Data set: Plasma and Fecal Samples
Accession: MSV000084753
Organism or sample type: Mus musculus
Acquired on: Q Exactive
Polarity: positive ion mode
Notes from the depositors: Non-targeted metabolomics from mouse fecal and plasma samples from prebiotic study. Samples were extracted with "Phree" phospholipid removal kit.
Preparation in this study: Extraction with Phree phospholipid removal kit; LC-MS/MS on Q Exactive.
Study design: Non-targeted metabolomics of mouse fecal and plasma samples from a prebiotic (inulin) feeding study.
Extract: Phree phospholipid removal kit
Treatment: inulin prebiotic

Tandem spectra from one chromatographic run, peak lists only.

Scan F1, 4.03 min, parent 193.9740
75.958 2
82.934 3
87.092 6
107.960 3
108.962 11
111.969 29
129.979 13
130.017 8
135.044 16
136.996 3
141.971 11
142.978 4
147.957 3
148.112 3
151.012 10
152.949 9
153.028 90
154.025 3
155.006 2
169.023 19
170.959 12
170.973 20
171.038 100
181.034 10

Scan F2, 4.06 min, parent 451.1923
81.988 3
90.977 7
135.119 2
148.975 2
161.976 2
185.042 7
203.053 17
227.141 9
271.131 7
289.141 30
291.167 3
304.975 2
369.891 3
389.192 3
451.194 100

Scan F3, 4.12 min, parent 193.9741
82.934 6
87.092 6
102.023 3
107.961 4
108.961 11
111.969 35
125.964 2
129.979 15
130.017 9
135.044 16
136.996 3
141.971 12
142.978 6
151.012 12
152.949 9
153.028 83
155.006 3
156.958 3
166.086 3
169.023 20
170.958 12
170.973 21
171.038 100
176.143 2
176.205 2
176.906 2
181.034 9

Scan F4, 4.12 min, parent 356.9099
90.977 100
220.935 76
288.922 42

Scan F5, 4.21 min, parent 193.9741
81.071 4
82.934 3
87.092 4
107.960 3
108.962 17
111.969 48
129.979 22
130.017 14
134.060 4
135.044 24
136.997 3
141.971 15
142.978 9
148.027 2
148.112 3
151.012 14
152.949 8
153.028 92
153.055 5
154.024 3
162.063 5
166.086 4
169.023 16
170.958 18
170.973 21
171.038 100
171.068 5
181.034 6

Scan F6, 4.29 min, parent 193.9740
82.934 3
87.092 6
88.953 2
107.050 2
107.960 4
108.961 14
111.969 35
129.979 14
130.017 12
135.044 17
141.971 9
142.978 8
148.076 3
151.012 12
152.071 3
152.948 10
152.962 2
153.028 92
156.958 3
166.086 3
169.022 21
170.958 9
170.973 20
171.038 100
181.034 7

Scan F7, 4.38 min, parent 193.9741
82.934 6
87.092 4
108.962 11
111.969 32
129.979 12
130.017 9
135.044 13
141.971 10
142.978 7
151.012 12
152.948 8
153.027 78
154.011 3
169.022 19
170.958 9
170.973 17
171.038 100
181.033 8

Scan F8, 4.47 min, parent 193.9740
76.949 2
80.089 2
82.934 5
87.092 5
107.961 3
108.961 16
111.969 34
118.955 2
129.979 14
130.017 11
135.044 18
141.970 11
142.978 9
148.028 3
151.012 13
152.948 5
153.028 85
153.040 11
166.085 4
169.022 22
170.959 10
170.973 18
171.038 100
176.072 2
181.034 8

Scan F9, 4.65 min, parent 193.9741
82.934 4
87.092 4
100.856 3
108.961 12
111.969 39
129.979 11
130.017 14
135.045 19
141.970 13
142.979 7
147.957 3
151.012 13
152.947 13
152.996 3
153.028 90
153.041 13
153.053 4
155.007 3
166.087 3
169.022 23
170.958 10
170.973 19
171.038 100
179.017 2
181.034 8

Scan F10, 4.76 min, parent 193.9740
82.934 2
87.092 6
98.060 3
107.961 5
108.962 19
111.969 45
125.965 4
129.979 15
130.017 12
135.044 21
141.961 3
141.970 18
142.979 7
151.012 13
152.948 13
153.028 84
153.040 13
156.957 4
162.062 7
166.086 3
169.022 17
170.958 19
170.973 26
171.038 100
179.019 4
179.129 3
181.033 8

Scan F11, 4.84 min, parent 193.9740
82.934 4
87.092 4
88.953 2
98.061 2
107.960 3
108.961 14
111.969 33
125.964 2
129.979 14
130.017 11
135.044 17
141.971 11
142.979 5
148.112 3
151.011 11
152.948 9
153.027 76
153.040 11
153.091 2
154.025 2
166.087 3
169.022 18
170.959 11
170.973 18
171.038 100
179.018 2
181.033 7

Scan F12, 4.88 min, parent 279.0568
80.948 6
87.045 10
90.977 2
117.091 4
149.024 4
219.057 11
221.114 5
238.030 100

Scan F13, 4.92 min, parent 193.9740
82.934 5
87.092 5
106.065 3
108.962 13
111.969 36
119.963 3
129.979 17
130.017 14
130.026 3
134.060 8
135.044 19
136.996 3
141.971 14
142.978 6
149.060 3
151.012 11
152.947 14
153.028 91
153.040 14
155.007 4
155.975 3
166.086 3
169.022 21
170.958 14
170.973 24
171.038 100
181.033 8

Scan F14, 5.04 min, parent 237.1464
77.063 2
90.977 11
123.081 2
125.965 4
131.951 2
154.967 3
162.904 1
163.076 2
172.978 15
173.012 2
173.133 2
177.091 2
177.128 2
179.106 3
190.988 3
195.994 2
213.184 1
213.923 4
219.138 2
237.147 100

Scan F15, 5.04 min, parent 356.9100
90.977 100
220.935 79
288.922 40
288.953 2

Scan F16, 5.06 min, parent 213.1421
84.960 4
88.076 1
88.953 2
95.017 1
95.086 1
99.045 1
102.971 1
107.086 1
113.017 1
121.101 1
125.987 1
129.048 18
131.027 5
135.080 1
135.117 1
137.096 1
143.997 2
145.043 29
147.022 2
149.133 1
155.106 1
177.128 1
179.100 6
195.098 1
195.131 17
197.111 8
213.142 100

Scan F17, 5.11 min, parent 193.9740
78.991 3
82.934 6
87.092 7
107.960 5
108.962 24
111.969 60
120.081 4
129.979 21
130.017 20
135.044 34
141.970 18
142.978 10
149.060 15
151.012 17
152.948 18
153.027 98
153.041 27
154.025 5
166.087 5
169.022 16
170.959 26
170.973 25
171.038 100
181.034 10

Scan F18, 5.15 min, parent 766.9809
117.994 5
174.210 5
274.948 5
352.161 7
355.045 19
375.036 6
412.996 11
426.753 6
677.533 7
766.980 100

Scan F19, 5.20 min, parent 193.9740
82.934 5
107.960 5
108.962 17
111.969 52
129.979 23
130.017 13
135.044 26
136.084 10
136.997 4
137.035 3
141.970 15
142.978 11
147.957 4
147.968 3
148.112 5
151.012 13
152.949 16
152.962 3
153.027 81
153.041 19
153.052 4
166.086 4
169.022 18
170.959 17
170.973 26
171.038 100
176.053 4
181.034 7

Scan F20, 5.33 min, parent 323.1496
117.052 2
193.886 2
209.079 2
223.062 2
241.074 12
259.085 46
277.096 26
282.102 3
323.147 100

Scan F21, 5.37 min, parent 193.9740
82.934 5
87.092 6
107.049 3
107.961 3
108.962 13
111.969 36
112.006 3
118.955 3
119.140 3
129.979 13
130.017 14
135.044 23
141.971 9
142.978 6
148.076 4
151.012 13
152.948 10
153.028 83
153.041 15
154.024 4
156.958 4
166.086 4
169.022 18
170.958 15
170.973 22
171.038 100
179.017 3
181.034 6

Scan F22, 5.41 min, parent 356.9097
90.977 100
220.935 77
288.922 37
289.142 3

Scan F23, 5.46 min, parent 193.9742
82.934 4
87.092 7
107.960 4
108.962 15
111.969 52
112.007 4
120.045 2
129.979 20
130.017 16
135.044 25
141.970 12
142.978 8
151.012 13
152.948 10
152.994 2
153.028 92
153.041 14
153.091 4
162.054 3
166.087 5
169.022 23
170.959 12
170.974 23
171.038 100
176.069 3
181.033 5
190.820 3

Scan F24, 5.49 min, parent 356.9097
90.977 100
220.935 79
288.922 36

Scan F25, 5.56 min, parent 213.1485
81.070 5
83.086 8
84.960 20
85.065 9
88.953 4
93.071 9
95.086 6
107.086 15
109.102 32
111.081 16
119.086 18
121.102 62
125.986 7
129.048 10
135.117 18
137.096 100
139.075 6
143.997 9
145.043 15
148.969 4
149.133 45
153.128 11
155.106 6
159.116 7
167.143 6
177.128 48
195.138 67
197.110 5

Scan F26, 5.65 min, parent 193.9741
82.934 4
87.092 4
107.961 6
108.961 19
111.969 51
127.041 3
129.979 20
130.017 18
135.044 22
141.970 16
142.978 11
150.063 5
151.012 14
152.948 13
153.028 83
153.041 16
156.955 3
169.022 16
170.958 16
170.973 20
171.038 100
179.017 4
181.033 7

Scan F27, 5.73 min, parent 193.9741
82.934 6
87.092 6
107.960 4
108.961 18
111.969 45
125.964 3
129.979 21
130.017 15
135.044 30
136.996 3
141.971 16
142.979 8
148.026 4
151.012 15
152.948 12
153.028 96
153.041 17
154.025 3
155.975 4
156.958 6
162.055 8
166.084 3
169.022 19
170.958 13
170.973 23
171.038 100
181.033 8

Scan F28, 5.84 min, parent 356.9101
90.977 100
220.935 82
259.120 3
288.922 37
307.068 3

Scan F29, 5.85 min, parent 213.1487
79.055 8
81.070 14
84.960 19
85.065 6
88.953 6
91.055 18
93.070 26
95.050 11
95.086 8
97.065 33
107.086 11
109.101 6
111.081 33
117.070 13
119.086 100
125.987 6
129.048 8
131.086 7
133.101 32
135.117 61
137.096 19
143.997 10
145.043 14
149.133 26
153.128 13
159.117 55
177.127 93
195.138 85

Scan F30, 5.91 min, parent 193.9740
82.934 7
98.061 4
102.948 3
105.070 3
107.960 3
108.962 16
111.969 46
125.964 4
129.979 20
130.017 17
134.069 3
134.104 3
135.044 21
141.971 11
142.978 8
148.027 3
151.012 12
152.071 4
152.947 15
153.028 82
153.041 16
153.053 3
155.975 3
169.022 17
170.959 10
170.973 22
171.038 100
181.034 7
